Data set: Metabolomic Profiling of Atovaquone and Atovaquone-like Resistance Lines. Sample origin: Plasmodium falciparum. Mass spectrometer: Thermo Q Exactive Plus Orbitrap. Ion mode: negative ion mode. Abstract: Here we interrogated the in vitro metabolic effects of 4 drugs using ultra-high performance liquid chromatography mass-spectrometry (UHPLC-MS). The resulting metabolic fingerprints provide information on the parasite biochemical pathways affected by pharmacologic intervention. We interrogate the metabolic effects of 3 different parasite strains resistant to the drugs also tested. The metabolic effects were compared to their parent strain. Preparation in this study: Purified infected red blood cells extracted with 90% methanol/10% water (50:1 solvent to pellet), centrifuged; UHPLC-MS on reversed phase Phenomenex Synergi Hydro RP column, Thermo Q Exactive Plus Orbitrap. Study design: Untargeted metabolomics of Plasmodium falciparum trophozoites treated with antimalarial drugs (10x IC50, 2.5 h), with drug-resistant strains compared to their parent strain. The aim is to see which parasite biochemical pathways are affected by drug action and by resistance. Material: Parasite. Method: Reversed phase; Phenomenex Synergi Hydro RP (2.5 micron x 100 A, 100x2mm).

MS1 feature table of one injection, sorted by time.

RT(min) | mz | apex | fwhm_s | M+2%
12.85 | 161.045 | 1.6e5 | 10 | -
12.85 | 319.209 | 6.8e4 | 28 | -
12.85 | 364.232 | 5.6e4 | 19 | -
12.90 | 173.045 | 3.2e5 | 9 | -
12.90 | 188.093 | 1.7e5 | 13 | -
12.91 | 359.292 | 1.1e5 | 85 | -
12.91 | 404.302 | 6.2e4 | 31 | -
12.91 | 459.344 | 5.7e4 | 43 | -
12.92 | 194.989 | 1.6e5 | 12 | -
12.92 | 387.287 | 1.2e5 | 69 | -
12.96 | 153.056 | 7.9e4 | 7 | -
12.97 | 218.103 | 6.1e4 | 100 | -
12.97 | 132.075 | 5.9e4 | 11 | -
12.98 | 310.200 | 2.6e5 | 18 | -
12.98 | 127.040 | 1.1e5 | 13 | -
12.98 | 324.185 | 7.9e4 | 19 | -
12.98 | 146.054 | 6.5e4 | 15 | -
12.99 | 401.302 | 9.6e4 | 22 | -
12.99 | 245.159 | 6.9e4 | 43 | -
12.99 | 334.222 | 5.3e4 | 16 | -
12.99 | 318.192 | 5.1e4 | 61 | -
13.00 | 387.323 | 2.4e5 | 19 | -
13.00 | 290.214 | 1.8e5 | 16 | -
13.02 | 304.177 | 3.0e5 | 47 | -
13.03 | 175.061 | 1.4e5 | 23 | -
13.03 | 429.334 | 5.8e4 | 44 | -
13.04 | 130.051 | 2.0e5 | 11 | -
13.04 | 189.040 | 7.7e4 | 24 | -
13.04 | 443.349 | 5.8e4 | 25 | -
13.06 | 273.095 | 4.7e4 | 9 | -
13.07 | 203.093 | 1.5e5 | 29 | -
13.07 | 302.197 | 1.4e5 | 40 | -
13.08 | 259.203 | 2.9e5 | 22 | -
13.08 | 280.132 | 9.4e4 | 36 | -
13.08 | 250.122 | 7.4e4 | 41 | -
13.08 | 243.216 | 7.2e4 | 17 | -
13.08 | 297.218 | 5.0e4 | 48 | -
13.08 | 213.077 | 4.7e4 | 17 | -
13.11 | 277.192 | 6.9e4 | 10 | -
13.12 | 304.230 | 9.5e4 | 45 | -
13.12 | 175.025 | 6.7e4 | 7 | -
13.12 | 254.104 | 5.5e4 | 8 | -
13.12 | 216.188 | 4.7e4 | 11 | -
13.13 | 266.213 | 2.0e5 | 14 | -
13.15 | 401.339 | 1.7e5 | 17 | -
13.17 | 165.056 | 1.2e5 | 9 | -
13.17 | 155.035 | 8.0e4 | 8 | -
13.18 | 158.082 | 2.6e5 | 16 | -
13.18 | 181.098 | 1.4e5 | 19 | -
13.18 | 164.035 | 7.0e4 | 7 | -
13.18 | 181.135 | 6.5e4 | 25 | -
13.18 | 222.114 | 6.0e4 | 11 | -
13.19 | 247.155 | 7.1e4 | 43 | -
13.21 | 255.124 | 6.0e4 | 7 | -
13.21 | 161.046 | 5.5e4 | 20 | -
13.21 | 287.198 | 5.3e4 | 59 | -
13.22 | 129.092 | 2.9e5 | 10 | -
13.22 | 151.061 | 1.9e5 | 139 | -
13.22 | 225.074 | 1.4e5 | 17 | -
13.22 | 181.048 | 5.5e4 | 10 | -
13.23 | 275.169 | 1.2e5 | 47 | -
13.23 | 254.176 | 6.5e4 | 17 | -
13.23 | 224.129 | 4.7e4 | 8 | -
13.26 | 127.040 | 6.6e4 | 4 | -
13.28 | 199.007 | 2.0e5 | 6 | -
13.29 | 288.145 | 7.2e4 | 24 | -
13.29 | 127.040 | 6.8e4 | 14 | -
13.29 | 287.234 | 4.6e4 | 30 | -
13.31 | 186.077 | 2.5e5 | 8 | -
13.31 | 336.201 | 9.3e4 | 19 | -
13.33 | 160.098 | 4.9e4 | 23 | -
13.34 | 165.103 | 1.5e5 | 30 | -
13.34 | 241.192 | 1.4e5 | 17 | -
13.34 | 270.171 | 1.2e5 | 19 | -
13.34 | 144.075 | 9.7e4 | 16 | -
13.34 | 312.179 | 5.8e4 | 22 | -
13.34 | 152.072 | 4.9e4 | 102 | -
13.36 | 276.182 | 1.6e5 | 25 | -
13.36 | 149.024 | 5.7e4 | 14 | -
13.36 | 165.038 | 4.9e4 | 64 | -
13.37 | 240.124 | 1.8e5 | 41 | -
13.37 | 193.171 | 1.0e5 | 25 | -
13.37 | 144.103 | 8.1e4 | 31 | -
13.37 | 210.041 | 5.7e4 | 6 | -
13.38 | 142.051 | 2.2e5 | 7 | -
13.38 | 182.082 | 6.0e4 | 25 | -
13.38 | 180.067 | 5.5e4 | 11 | -
13.41 | 241.106 | 5.9e4 | 14 | -
13.42 | 254.104 | 1.2e5 | 8 | -
13.42 | 175.078 | 9.7e4 | 11 | -
13.42 | 295.077 | 5.2e4 | 13 | -
13.44 | 246.017 | 5.1e4 | 10 | -
13.45 | 233.159 | 8.1e4 | 31 | -
13.45 | 170.991 | 7.4e4 | 13 | -
13.46 | 242.176 | 1.8e5 | 12 | -
13.46 | 219.087 | 1.0e5 | 13 | -
13.46 | 167.069 | 9.7e4 | 7 | -
13.47 | 172.134 | 1.6e5 | 24 | -
13.47 | 142.087 | 1.6e5 | 46 | -
13.47 | 184.061 | 5.7e4 | 10 | -
13.47 | 164.108 | 5.3e4 | 45 | -
13.49 | 160.070 | 6.1e4 | 33 | -
13.49 | 296.223 | 4.8e4 | 9 | -
13.49 | 177.077 | 4.6e4 | 32 | -
13.50 | 140.108 | 1.5e5 | 28 | -
13.51 | 198.077 | 2.7e5 | 7 | -
13.51 | 224.129 | 1.8e5 | 11 | -
13.51 | 182.119 | 1.3e5 | 27 | -
13.53 | 125.061 | 1.8e5 | 8 | -
13.54 | 234.135 | 2.7e5 | 38 | -
13.54 | 268.228 | 1.4e5 | 8 | -
13.55 | 174.113 | 2.8e5 | 52 | -
13.55 | 188.093 | 1.8e5 | 8 | -
13.55 | 128.072 | 7.4e4 | 20 | -
13.55 | 371.292 | 4.7e4 | 60 | -
13.56 | 260.187 | 7.2e4 | 32 | -
13.59 | 197.043 | 2.9e5 | 8 | -
13.59 | 221.064 | 5.1e4 | 9 | -
13.60 | 160.893 | 2.8e5 | 11 | -
13.60 | 164.889 | 2.6e5 | 12 | -
13.60 | 156.895 | 2.5e5 | 10 | -
13.60 | 176.909 | 2.2e5 | 11 | -
13.60 | 112.040 | 2.1e5 | 8 | -
13.60 | 204.904 | 2.1e5 | 11 | -
13.60 | 162.888 | 1.8e5 | 12 | -
13.60 | 161.890 | 1.8e5 | 11 | -
13.60 | 170.911 | 1.6e5 | 10 | -
13.60 | 164.895 | 1.6e5 | 11 | -
13.60 | 161.894 | 1.6e5 | 11 | -
13.60 | 158.893 | 1.5e5 | 11 | -
13.60 | 201.905 | 1.4e5 | 10 | -
13.60 | 173.909 | 1.4e5 | 11 | -
13.60 | 202.903 | 1.3e5 | 11 | -
13.60 | 198.905 | 1.2e5 | 11 | -
13.60 | 206.900 | 1.1e5 | 11 | -
13.60 | 166.891 | 1.0e5 | 13 | -
13.60 | 163.890 | 1.0e5 | 11 | -
13.60 | 175.910 | 8.8e4 | 11 | -
13.60 | 172.909 | 8.5e4 | 12 | -
13.60 | 204.900 | 7.9e4 | 11 | -
13.60 | 203.905 | 7.6e4 | 10 | -
13.60 | 203.901 | 7.5e4 | 11 | -
13.60 | 248.165 | 6.6e4 | 7 | -
13.60 | 200.904 | 6.5e4 | 11 | -
13.60 | 200.902 | 6.4e4 | 11 | -
13.60 | 208.903 | 5.8e4 | 8 | -
13.60 | 289.177 | 5.5e4 | 71 | -
13.61 | 369.276 | 5.2e4 | 20 | -
13.61 | 315.265 | 4.7e4 | 35 | -
13.62 | 415.318 | 1.7e5 | 11 | -
13.62 | 206.906 | 6.9e4 | 11 | -
13.63 | 159.894 | 2.6e5 | 11 | -
13.63 | 158.890 | 1.4e5 | 12 | -
13.63 | 178.911 | 8.5e4 | 11 | -
13.63 | 127.040 | 8.4e4 | 24 | -
13.63 | 240.871 | 4.9e4 | 9 | -
13.64 | 174.908 | 1.4e5 | 11 | -
13.64 | 160.889 | 9.9e4 | 12 | -
13.64 | 219.087 | 8.9e4 | 17 | -
13.64 | 205.901 | 4.8e4 | 10 | -
13.65 | 205.072 | 1.3e5 | 8 | -
13.66 | 198.992 | 1.9e5 | 6 | -
13.66 | 185.045 | 1.1e5 | 11 | -
13.66 | 201.041 | 9.2e4 | 8 | -
13.66 | 192.103 | 7.9e4 | 9 | -
13.66 | 215.056 | 7.5e4 | 12 | -
13.66 | 161.046 | 5.7e4 | 17 | -
13.67 | 284.223 | 2.3e5 | 13 | -
13.67 | 332.190 | 9.2e4 | 9 | -
13.67 | 206.994 | 5.9e4 | 9 | -
13.67 | 118.942 | 5.1e4 | 9 | -
13.67 | 175.025 | 5.0e4 | 7 | -
13.68 | 200.945 | 1.9e5 | 12 | -
13.68 | 191.020 | 1.6e5 | 7 | -
13.68 | 216.188 | 1.2e5 | 15 | -
13.68 | 238.891 | 9.7e4 | 7 | -
13.68 | 276.931 | 8.1e4 | 11 | -
13.68 | 247.119 | 7.6e4 | 10 | -
13.68 | 347.171 | 6.3e4 | 8 | -
13.68 | 224.129 | 5.5e4 | 2 | -
13.68 | 155.011 | 5.3e4 | 7 | -
13.68 | 260.873 | 4.7e4 | 7 | -
13.69 | 314.877 | 7.1e4 | 5 | -
13.70 | 255.085 | 2.7e5 | 15 | -
13.70 | 254.949 | 1.8e5 | 9 | -
13.70 | 334.131 | 1.3e5 | 9 | -
13.70 | 120.994 | 1.3e5 | 5 | -
13.70 | 336.859 | 9.0e4 | 6 | -
13.70 | 196.923 | 5.7e4 | 4 | -
13.71 | 279.106 | 2.9e5 | 11 | -
13.71 | 348.185 | 2.2e5 | 8 | -
13.71 | 153.056 | 1.5e5 | 57 | -
13.71 | 152.019 | 1.3e5 | 11 | -
13.71 | 140.967 | 1.0e5 | 8 | -
13.71 | 150.023 | 5.2e4 | 11 | -
13.71 | 429.370 | 4.9e4 | 12 | -
13.71 | 218.905 | 4.8e4 | 5 | -
13.71 | 292.896 | 4.6e4 | 5 | -
13.72 | 153.016 | 1.6e5 | 14 | -
13.72 | 275.202 | 1.0e5 | 23 | -
